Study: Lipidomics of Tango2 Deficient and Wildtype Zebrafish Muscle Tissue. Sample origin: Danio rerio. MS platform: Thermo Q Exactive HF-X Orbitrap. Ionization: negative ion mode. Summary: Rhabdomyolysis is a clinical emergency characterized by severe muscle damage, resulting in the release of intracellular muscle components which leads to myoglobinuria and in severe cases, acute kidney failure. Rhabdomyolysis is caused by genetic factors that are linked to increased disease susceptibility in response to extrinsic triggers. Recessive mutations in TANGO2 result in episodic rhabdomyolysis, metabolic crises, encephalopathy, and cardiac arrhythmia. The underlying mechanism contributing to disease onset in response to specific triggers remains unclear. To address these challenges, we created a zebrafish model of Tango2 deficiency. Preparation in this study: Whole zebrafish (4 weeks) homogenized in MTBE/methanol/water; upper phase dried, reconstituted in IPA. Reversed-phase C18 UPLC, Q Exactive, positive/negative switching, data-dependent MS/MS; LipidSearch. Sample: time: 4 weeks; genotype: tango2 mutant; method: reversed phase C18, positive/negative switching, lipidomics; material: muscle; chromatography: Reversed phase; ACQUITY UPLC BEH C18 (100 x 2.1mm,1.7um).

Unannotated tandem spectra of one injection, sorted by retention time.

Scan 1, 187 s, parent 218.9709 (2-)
216.014 899
201.835 362
199.000 449
198.982 408
190.992 217
178.992 305
175.037 164
174.990 999
170.987 291
160.842 662
132.990 168
129.866 394
127.868 180
60.731 248

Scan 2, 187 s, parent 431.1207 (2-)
431.119 187
411.003 107
390.997 61
301.704 39
231.075 999
231.010 57
216.013 184
215.988 47
199.037 643
173.058 404
171.056 55
143.050 40
60.729 38
57.008 41

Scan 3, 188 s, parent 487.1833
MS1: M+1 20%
487.183 596
446.989 25
301.704 50
259.107 999
215.822 248
215.797 48
173.058 95
167.854 26
85.040 71
73.040 748
62.016 26

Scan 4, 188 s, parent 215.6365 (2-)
197.119 21
194.987 70
170.870 37
166.993 37
159.043 28
157.863 283
153.128 22
126.880 65
125.872 999
122.893 22

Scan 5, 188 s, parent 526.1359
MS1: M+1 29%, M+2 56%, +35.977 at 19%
453.106 999
300.362 26
219.126 72
197.894 32
183.879 29
168.891 90
159.878 52
157.862 146
155.883 82
141.867 139
126.880 419
125.872 778
69.066 23
50.913 24

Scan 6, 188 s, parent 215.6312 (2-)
219.133 35
197.119 23
194.988 63
171.102 21
170.870 50
166.992 49
159.043 21
157.862 271
153.128 28
128.995 36
126.880 87
125.872 999

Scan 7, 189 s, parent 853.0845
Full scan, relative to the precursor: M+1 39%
853.089 924
233.134 243
226.120 220
219.037 999
189.827 220

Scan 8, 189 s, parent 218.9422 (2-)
201.834 416
199.000 496
198.982 444
190.992 260
184.876 195
179.009 134
178.992 512
174.990 999
170.987 320
160.841 551
132.990 226
129.866 284
127.869 181
60.917 206

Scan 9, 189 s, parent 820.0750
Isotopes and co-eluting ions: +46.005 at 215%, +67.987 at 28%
820.082 358
676.704 72
215.095 999
63.981 62
60.921 121
60.918 138

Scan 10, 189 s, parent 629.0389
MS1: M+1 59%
629.039 999
609.033 32
215.102 17
215.081 226
103.919 16
86.965 12
60.917 32

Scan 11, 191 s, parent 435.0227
435.023 999
415.016 19
395.008 15
391.365 6
374.989 8
347.013 26
327.005 22
307.000 5
152.995 6

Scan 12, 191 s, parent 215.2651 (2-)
219.153 50
197.118 37
195.006 35
194.987 141
182.859 70
170.870 39
166.992 82
159.042 35
157.863 278
153.128 26
128.994 39
126.880 74
125.872 999
122.893 26

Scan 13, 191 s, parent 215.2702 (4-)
219.149 20
219.123 36
197.118 22
194.987 120
182.860 53
170.870 37
166.992 43
157.863 255
153.128 29
128.995 21
126.880 33
125.872 999
122.893 20

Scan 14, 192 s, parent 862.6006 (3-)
2029.975 155
216.581 999

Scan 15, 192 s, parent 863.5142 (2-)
702.297 457
650.050 422
435.022 999
301.713 405

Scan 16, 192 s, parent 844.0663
506.085 271
466.683 281
379.930 262
258.818 244
218.975 999
163.035 256

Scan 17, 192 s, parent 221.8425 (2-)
221.842 999
219.845 7
218.957 17
204.883 14
203.876 6
203.831 23
202.887 5
186.873 6
176.836 13
162.839 60
154.991 8

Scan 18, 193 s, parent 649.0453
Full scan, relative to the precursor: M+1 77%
649.046 999
629.041 33
501.011 13
435.023 209
367.020 28
347.012 22
245.197 12
215.231 146
215.205 33
213.015 36
134.838 12
107.060 12
56.953 15

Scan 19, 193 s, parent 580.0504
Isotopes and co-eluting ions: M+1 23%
580.050 999
560.048 19
559.035 14
491.051 12
367.036 71
219.141 30
127.885 8
77.922 6

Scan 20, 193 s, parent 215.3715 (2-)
219.131 45
197.118 27
195.007 34
194.987 119
182.859 49
170.870 36
166.992 88
159.042 26
157.862 253
153.128 25
128.995 37
126.880 66
125.872 999
122.893 36

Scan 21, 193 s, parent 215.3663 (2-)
194.987 109
182.859 42
170.871 39
166.992 61
159.043 25
157.862 268
126.880 53
125.872 999
122.894 21

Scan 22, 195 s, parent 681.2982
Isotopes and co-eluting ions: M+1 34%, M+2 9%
681.297 999
653.304 446
602.460 37
453.036 254
452.037 150
447.137 140
403.086 40
391.373 37
301.705 58
285.127 173
213.015 81
143.011 48
78.958 828
53.920 38

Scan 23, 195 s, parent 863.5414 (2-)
1242.262 206
650.053 406
649.055 222
580.043 344
435.019 587
301.697 277
217.628 999
217.603 273
213.014 220

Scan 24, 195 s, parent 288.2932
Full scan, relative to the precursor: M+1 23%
288.293 999
276.047 7
268.983 12
267.995 10
248.996 12
240.990 8
160.842 15
128.963 6
77.038 6

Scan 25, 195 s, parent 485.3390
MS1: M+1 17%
301.700 20
288.293 999
214.049 27
96.959 26
78.958 21

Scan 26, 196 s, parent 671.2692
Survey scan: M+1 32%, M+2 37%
671.268 999
534.921 390
181.039 433
76.044 352

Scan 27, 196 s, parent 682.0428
682.044 261
654.302 135
653.301 137
650.053 137
516.030 56
487.534 62
453.034 641
447.136 101
285.126 145
213.015 248
143.011 136
99.043 57
78.958 999

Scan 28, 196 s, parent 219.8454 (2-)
219.845 999
202.887 16
201.879 11
201.835 23
184.875 15
160.842 47
129.867 24

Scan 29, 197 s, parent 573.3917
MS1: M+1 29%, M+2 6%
513.370 177
289.295 20
288.293 999
242.082 26
224.069 92
216.012 156
168.042 27
78.958 41

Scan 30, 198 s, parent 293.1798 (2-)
301.727 10
301.660 18
293.180 999
272.997 26
252.990 33
242.985 12
217.548 19
217.517 17
96.959 483
73.537 10
60.620 10

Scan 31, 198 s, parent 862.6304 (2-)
755.744 324
702.124 530
696.692 422
301.656 598
293.951 287
290.642 296
256.020 288
218.471 289
213.015 999
158.113 335
128.941 310
99.762 302
68.062 288
60.912 761

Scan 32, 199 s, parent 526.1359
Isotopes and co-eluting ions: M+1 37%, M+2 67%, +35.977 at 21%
526.134 25
453.106 999
197.894 20
168.891 82
159.878 31
157.863 136
155.884 51
141.867 97
126.880 342
125.872 594

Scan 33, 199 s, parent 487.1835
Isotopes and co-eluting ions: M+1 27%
487.183 614
446.991 32
426.984 34
313.117 35
302.986 33
290.301 45
289.298 112
288.291 58
259.107 999
219.138 164
219.118 35
173.058 110
85.040 79
73.040 808

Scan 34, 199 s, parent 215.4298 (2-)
197.119 33
195.006 30
194.987 124
182.860 58
170.870 41
166.992 92
159.043 32
157.862 276
153.128 27
128.995 39
126.880 83
125.872 999
122.893 28

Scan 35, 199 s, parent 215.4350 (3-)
219.115 31
197.117 27
195.006 22
194.988 110
182.859 36
170.870 32
166.993 60
159.042 33
157.862 272
128.995 22
126.880 36
125.872 999

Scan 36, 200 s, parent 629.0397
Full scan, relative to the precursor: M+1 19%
629.040 999
471.022 18
342.250 15
225.160 18
219.143 47
219.117 29
193.843 13
162.838 16
114.063 14
90.981 13
70.920 13

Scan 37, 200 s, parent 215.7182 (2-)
194.987 49
170.871 31
166.992 28
157.863 279
153.128 26
126.880 64
125.872 999
122.893 20
60.918 25

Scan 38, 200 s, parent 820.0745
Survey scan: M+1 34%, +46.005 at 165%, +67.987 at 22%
820.079 999
583.171 143
302.066 140
235.854 122
219.122 483
159.131 129
141.947 154
123.951 143

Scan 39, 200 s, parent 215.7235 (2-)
219.118 57
194.987 44
170.871 40
166.993 26
157.863 269
126.881 79
125.872 999

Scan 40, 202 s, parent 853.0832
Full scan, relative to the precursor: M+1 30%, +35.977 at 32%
853.083 759
314.200 145
218.892 137
215.877 655
215.850 999
213.015 251

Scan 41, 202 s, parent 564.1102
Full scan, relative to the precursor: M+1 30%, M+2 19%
548.128 75
455.104 736
453.104 286
305.094 84
298.152 65
288.293 251
215.264 999
157.862 97
148.098 72
143.864 102
128.878 159
127.869 286
126.880 139
125.872 187

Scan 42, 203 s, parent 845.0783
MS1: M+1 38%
845.069 999
773.032 295
720.394 301
702.232 501
376.722 279
364.923 302
223.781 290
183.908 271
174.132 309
60.916 385
60.911 299

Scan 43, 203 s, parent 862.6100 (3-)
215.282 999

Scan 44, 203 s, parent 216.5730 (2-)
219.091 114
197.003 88
176.996 56
172.993 480
170.872 48
166.992 43
157.862 252
156.894 44
145.026 242
133.045 72
126.880 90
125.872 999
68.995 80
60.561 48

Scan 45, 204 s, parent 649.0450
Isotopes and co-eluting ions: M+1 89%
649.046 999
629.041 44
599.047 16
580.049 23
521.021 17
435.024 192
434.027 13
387.023 25
367.018 27
347.013 23
215.233 107
215.206 69
213.014 28
169.827 16

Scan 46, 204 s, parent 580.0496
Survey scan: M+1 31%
580.050 999
571.551 7
560.049 12
559.035 15
521.830 7
491.469 7
491.045 15
431.017 8
367.035 82
351.405 8
249.767 7
242.844 8
219.146 34
78.958 14

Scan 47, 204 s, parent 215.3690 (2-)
195.006 28
194.987 127
182.860 68
171.102 30
170.870 26
166.992 90
159.043 29
157.862 270
153.128 34
128.995 32
126.881 61
125.872 999
122.894 22
60.714 36

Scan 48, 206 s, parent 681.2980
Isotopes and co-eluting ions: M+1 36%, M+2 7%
681.299 595
677.440 49
653.303 319
453.033 151
452.037 101
447.134 125
285.128 137
213.014 99
211.021 44
143.011 42
78.958 999
59.031 40

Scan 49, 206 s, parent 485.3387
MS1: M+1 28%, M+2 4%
485.341 49
288.293 999
214.049 21
196.038 76
140.011 27
78.958 42

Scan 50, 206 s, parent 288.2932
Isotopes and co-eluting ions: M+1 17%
288.293 999
268.982 6
248.997 6
160.842 8
60.922 5

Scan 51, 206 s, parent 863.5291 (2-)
1055.931 282
988.344 318
882.630 304
650.048 407
580.047 479
435.019 999
360.652 262
337.717 281
219.053 376
219.028 609
213.013 373

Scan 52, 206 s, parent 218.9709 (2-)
202.887 155
201.835 232
199.018 123
198.999 452
198.982 277
190.992 234
178.992 380
175.037 162
174.989 999
170.987 258
161.857 104
160.842 357
132.990 203
129.866 216

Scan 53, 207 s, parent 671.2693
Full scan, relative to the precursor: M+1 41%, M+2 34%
671.264 999
548.280 411
503.118 478
248.055 388
162.937 393
99.919 370
62.058 579

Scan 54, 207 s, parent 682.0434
682.033 161
654.307 92
653.300 114
650.050 72
509.185 51
459.509 54
453.035 325
355.171 63
334.124 47
285.127 88
281.757 46
217.140 424
213.014 145
78.958 999

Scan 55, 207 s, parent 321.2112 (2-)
339.003 10
321.211 999
300.988 44
280.982 15
272.996 15
254.987 14
252.988 15
240.991 10
217.130 57
162.838 11
96.959 471
60.643 12

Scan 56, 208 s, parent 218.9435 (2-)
216.017 985
201.834 348
198.999 684
198.981 431
190.992 247
178.993 481
175.037 271
174.989 999
170.987 265
160.842 385
154.992 157
132.990 170
129.866 259
60.731 211

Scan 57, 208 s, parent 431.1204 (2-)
411.004 82
390.994 78
370.991 37
231.075 999
231.010 77
217.738 152
199.037 605
173.058 410
171.056 75
143.049 61
128.877 190
127.869 77
78.958 38
57.008 44

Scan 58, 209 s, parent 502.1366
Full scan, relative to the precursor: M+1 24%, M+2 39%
482.009 36
437.421 31
429.106 999
168.891 76
162.838 33
157.862 129
155.883 46
141.867 99
126.880 259
125.872 623
103.939 25
70.974 26
57.057 26

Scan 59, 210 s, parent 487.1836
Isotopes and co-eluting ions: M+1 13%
487.183 469
290.300 540
289.296 999
288.293 503
259.107 819
215.823 164
215.796 66
197.042 53
196.038 126
173.057 80
140.011 46
85.040 64
78.958 103
73.040 548

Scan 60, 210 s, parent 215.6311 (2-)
219.136 71
194.987 116
182.860 25
170.870 35
166.992 63
159.042 29
157.862 260
153.129 23
128.995 26
126.880 79
125.872 999

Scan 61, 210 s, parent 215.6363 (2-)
217.555 54
217.529 50
197.118 31
195.006 28
194.987 104
182.861 24
170.871 41
166.992 60
157.862 242
128.994 25
126.880 60
125.872 999
116.995 23
60.621 24

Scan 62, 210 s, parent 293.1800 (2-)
293.180 999
272.998 46
252.989 26
244.982 12
217.532 60
193.159 13
96.959 536

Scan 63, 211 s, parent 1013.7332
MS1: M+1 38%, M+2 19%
485.340 306
292.828 62
288.293 999
215.101 613
215.075 348
196.038 112
174.858 60
145.965 52

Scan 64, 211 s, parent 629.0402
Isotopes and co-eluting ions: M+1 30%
629.039 999
609.035 25
333.162 15
219.145 47
101.955 14
78.958 15

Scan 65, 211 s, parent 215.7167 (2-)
219.133 29
219.101 22
195.006 21
194.988 72
170.871 39
166.993 32
157.862 263
126.880 68
125.872 999
122.894 23

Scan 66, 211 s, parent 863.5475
702.021 999
435.026 712
404.453 517
213.014 587
192.098 507
190.798 501
79.011 473
60.915 719
60.912 771

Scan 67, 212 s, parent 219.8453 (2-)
219.845 999
202.887 15
201.879 8
201.835 26
184.876 11
160.841 29
129.867 23
60.918 5

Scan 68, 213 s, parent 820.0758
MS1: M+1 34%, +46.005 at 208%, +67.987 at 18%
820.074 999
702.200 227
456.079 138
92.025 136
60.913 333

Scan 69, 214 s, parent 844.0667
844.066 999
435.693 523
370.162 544
251.179 514
160.841 531

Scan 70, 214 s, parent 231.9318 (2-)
218.147 200
187.942 518
186.933 532
181.897 330
175.941 999
144.923 288
143.952 527
142.944 321
129.936 359
127.870 457
116.928 508
115.920 515
100.933 458
99.925 926

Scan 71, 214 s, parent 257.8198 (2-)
257.820 21
221.842 999
219.845 463
215.996 30
215.970 25

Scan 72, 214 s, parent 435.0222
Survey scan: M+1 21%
435.023 999
415.022 28
395.004 10
374.992 7
347.011 22
327.007 25
307.000 6
290.988 6
218.966 28
152.995 11
78.958 6

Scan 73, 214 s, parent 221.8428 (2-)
221.843 999
219.845 6
218.967 10
218.940 7
204.883 9
203.877 6
203.831 25
202.887 7
184.877 5
177.035 5
176.836 16
162.839 62
154.992 7

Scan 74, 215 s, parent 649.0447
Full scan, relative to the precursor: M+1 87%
649.046 999
629.038 28
585.412 12
580.051 27
480.672 14
435.023 216
387.026 23
367.018 20
347.013 24
215.235 87
215.209 100
213.014 28
116.140 11
94.119 14

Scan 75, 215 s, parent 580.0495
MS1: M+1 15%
580.050 999
560.043 20
559.034 22
511.046 8
491.049 13
367.035 89
215.876 8
215.270 8
215.246 16
215.212 65
215.179 16
115.924 8
78.958 11
60.918 10

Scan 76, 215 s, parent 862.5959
461.346 386
322.161 409
233.156 357
213.015 999
122.088 342
74.949 312

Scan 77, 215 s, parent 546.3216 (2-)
388.505 34
349.275 999
301.655 79
281.249 147
229.510 29
214.050 30
197.651 28
196.040 30
162.839 45
106.473 28
88.665 32
78.958 48
60.918 89
55.403 33

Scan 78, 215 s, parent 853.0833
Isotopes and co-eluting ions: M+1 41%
853.083 999
809.193 302
702.687 295
593.047 296
571.405 306
313.272 328
266.122 358
213.013 335
60.913 801

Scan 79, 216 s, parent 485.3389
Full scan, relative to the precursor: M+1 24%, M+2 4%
485.339 61
288.293 999
196.038 105
140.011 40
78.958 51

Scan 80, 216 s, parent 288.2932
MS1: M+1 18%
288.293 999
160.841 6
60.917 9

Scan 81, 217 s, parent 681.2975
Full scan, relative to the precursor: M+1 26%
681.291 498
653.298 218
650.044 139
649.051 98
504.933 89
453.033 999
452.037 576
387.009 88
219.051 412
213.015 603
143.011 438
78.958 777
56.905 92

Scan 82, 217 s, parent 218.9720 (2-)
215.777 999
202.888 190
201.835 550
198.999 466
198.981 307
190.992 236
184.876 231
178.993 466
174.989 878
170.987 296
160.842 635
129.866 292
127.870 143
60.761 235

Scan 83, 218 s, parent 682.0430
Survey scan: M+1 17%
682.042 515
650.052 99
453.033 999
371.187 36
239.012 72
229.011 79
213.014 379
143.011 186
78.958 228
60.922 48
60.915 60

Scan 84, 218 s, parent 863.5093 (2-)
650.051 332
629.044 242
580.047 450
475.032 322
435.019 858
218.190 999
213.014 275

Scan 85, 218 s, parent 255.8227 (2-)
219.845 999
217.850 24

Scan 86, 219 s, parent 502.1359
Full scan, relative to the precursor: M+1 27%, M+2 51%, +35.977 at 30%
429.106 999
301.708 20
215.259 71
215.233 80
168.891 76
159.878 28
157.862 129
155.883 60
141.867 106
126.880 245
125.872 557

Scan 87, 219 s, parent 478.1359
405.106 109
281.249 999
216.009 29
196.038 108
140.011 38
126.880 20
125.872 53
78.958 53

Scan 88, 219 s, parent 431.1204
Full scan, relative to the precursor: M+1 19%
411.003 115
390.993 79
231.075 999
231.009 66
215.788 290
199.037 761
173.058 504
171.056 62
159.860 57
143.050 59
128.877 492
127.869 293
78.958 65
57.008 58

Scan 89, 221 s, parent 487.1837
487.183 256
290.337 25
290.299 561
289.297 999
288.293 539
259.107 447
198.043 32
197.042 46
196.038 135
173.059 34
140.011 69
85.040 30
78.958 103
73.040 286

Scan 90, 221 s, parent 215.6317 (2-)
195.006 22
194.988 69
182.860 29
170.870 36
166.993 39
157.863 255
128.995 25
126.880 76
125.872 999

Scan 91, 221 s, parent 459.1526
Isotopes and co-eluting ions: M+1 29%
459.153 240
245.091 999
219.133 58
160.841 23
